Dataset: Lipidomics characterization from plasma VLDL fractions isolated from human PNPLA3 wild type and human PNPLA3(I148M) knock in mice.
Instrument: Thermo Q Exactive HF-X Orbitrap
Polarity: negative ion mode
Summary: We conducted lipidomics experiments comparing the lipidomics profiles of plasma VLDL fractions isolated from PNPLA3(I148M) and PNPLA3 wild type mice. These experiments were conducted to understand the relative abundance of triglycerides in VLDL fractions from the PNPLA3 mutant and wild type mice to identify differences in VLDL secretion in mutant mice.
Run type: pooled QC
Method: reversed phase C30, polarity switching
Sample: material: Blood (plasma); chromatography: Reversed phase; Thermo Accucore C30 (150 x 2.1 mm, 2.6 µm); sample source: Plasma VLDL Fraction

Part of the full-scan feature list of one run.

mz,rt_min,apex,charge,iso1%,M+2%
627.582,24.34,1.1e5,-,-,-
462.324,24.34,1.1e5,-,-,-
829.875,24.34,1.0e5,-,-,-
852.965,24.36,2.3e5,-,-,-
609.565,24.36,2.2e5,-,-,-
637.597,24.36,2.1e5,-,-,-
426.985,24.36,1.6e5,-,-,-
278.111,24.36,1.5e5,-,-,-
470.913,24.36,1.4e5,-,-,-
804.828,24.36,1.4e5,-,-,-
239.129,24.36,1.2e5,-,-,-
255.110,24.36,1.2e5,-,-,-
1014.061,24.36,1.1e5,-,-,-
229.181,24.36,1.1e5,-,-,-
788.833,24.36,8.7e4,-,-,-
725.692,24.37,3.7e5,-,-,-
581.555,24.37,1.7e5,-,-,-
264.934,24.37,1.4e5,-,-,-
313.047,24.37,1.3e5,-,-,-
535.935,24.37,1.1e5,-,-,-
572.823,24.37,1.1e5,-,-,-
685.590,24.37,1.0e5,-,-,-
540.859,24.39,2.6e5,-,-,-
846.875,24.39,1.9e5,-,-,-
292.090,24.39,1.6e5,-,-,-
539.468,24.39,1.5e5,-,-,-
773.813,24.39,1.2e5,-,-,-
426.951,24.40,1.7e5,-,-,-
710.647,24.40,1.4e5,-,-,-
737.582,24.40,1.4e5,-,-,-
1200.024,24.40,1.2e5,-,-,-
213.099,24.40,1.2e5,-,-,-
552.545,24.41,2.1e5,-,-,-
294.953,24.41,1.3e5,-,-,-
1238.131,24.41,1.2e5,-,-,-
378.919,24.41,1.1e5,-,-,-
1001.048,24.43,1.8e5,-,-,-
637.619,24.43,1.7e5,-,-,-
650.655,24.43,1.6e5,-,-,-
554.506,24.43,1.6e5,-,-,-
367.907,24.43,1.1e5,-,-,-
383.353,24.44,2.1e5,-,-,-
849.828,24.44,2.1e5,-,-,-
822.800,24.44,1.6e5,-,-,-
1366.978,24.44,1.5e5,-,-,-
494.971,24.44,1.5e5,-,-,-
1156.040,24.44,1.4e5,-,-,-
399.960,24.44,1.4e5,-,-,-
832.859,24.44,1.3e5,-,-,-
229.144,24.44,9.0e4,-,-,-
248.949,24.46,3.6e5,-,-,-
248.937,24.46,2.5e5,-,-,-
763.607,24.46,1.6e5,-,-,-
474.908,24.46,1.3e5,-,-,-
341.159,24.46,1.3e5,-,-,-
975.969,24.47,2.0e5,-,-,-
249.119,24.47,1.6e5,-,-,-
678.687,24.47,1.5e5,-,-,-
670.630,24.47,1.1e5,-,-,-
986.029,24.49,2.0e5,-,-,-
334.998,24.49,9.5e4,-,-,-
814.603,24.50,2.8e5,-,-,-
948.942,24.50,2.0e5,-,-,-
588.836,24.50,1.6e5,-,-,-
317.097,24.50,1.3e5,-,-,-
430.975,24.50,1.2e5,-,-,-
373.295,24.50,1.1e5,-,-,-
289.201,24.50,1.1e5,-,-,-
470.913,24.50,9.9e4,-,-,-
242.176,24.52,2.9e5,-,-,-
944.985,24.52,2.2e5,-,-,-
401.326,24.52,1.8e5,-,-,-
820.823,24.52,1.8e5,-,-,-
905.891,24.52,1.4e5,-,-,-
569.492,24.52,1.2e5,-,-,-
317.232,24.52,1.2e5,-,-,-
543.489,24.52,1.2e5,-,-,-
1183.071,24.53,2.0e5,1,56,-
610.568,24.53,1.5e5,-,-,-
539.468,24.54,1.5e5,-,-,-
247.796,24.54,1.4e5,-,-,-
466.945,24.54,1.3e5,-,-,-
748.621,24.54,1.2e5,-,-,-
244.107,24.54,1.2e5,-,-,-
243.060,24.54,1.1e5,-,-,-
315.082,24.56,1.1e5,-,-,-
456.415,24.57,1.4e5,-,-,-
467.948,24.57,1.4e5,-,-,-
614.569,24.57,1.3e5,-,-,-
553.880,24.57,9.2e4,-,-,-
1156.038,24.59,1.7e5,-,-,-
253.145,24.60,3.6e5,-,-,-
665.648,24.60,2.1e5,-,-,-
218.078,24.60,1.6e5,-,-,-
386.130,24.60,1.4e5,-,-,-
253.089,24.60,1.3e5,-,-,-
935.938,24.60,1.3e5,-,-,-
313.047,24.60,1.1e5,-,-,-
787.830,24.62,1.7e5,-,-,-
248.828,24.62,1.6e5,-,-,-
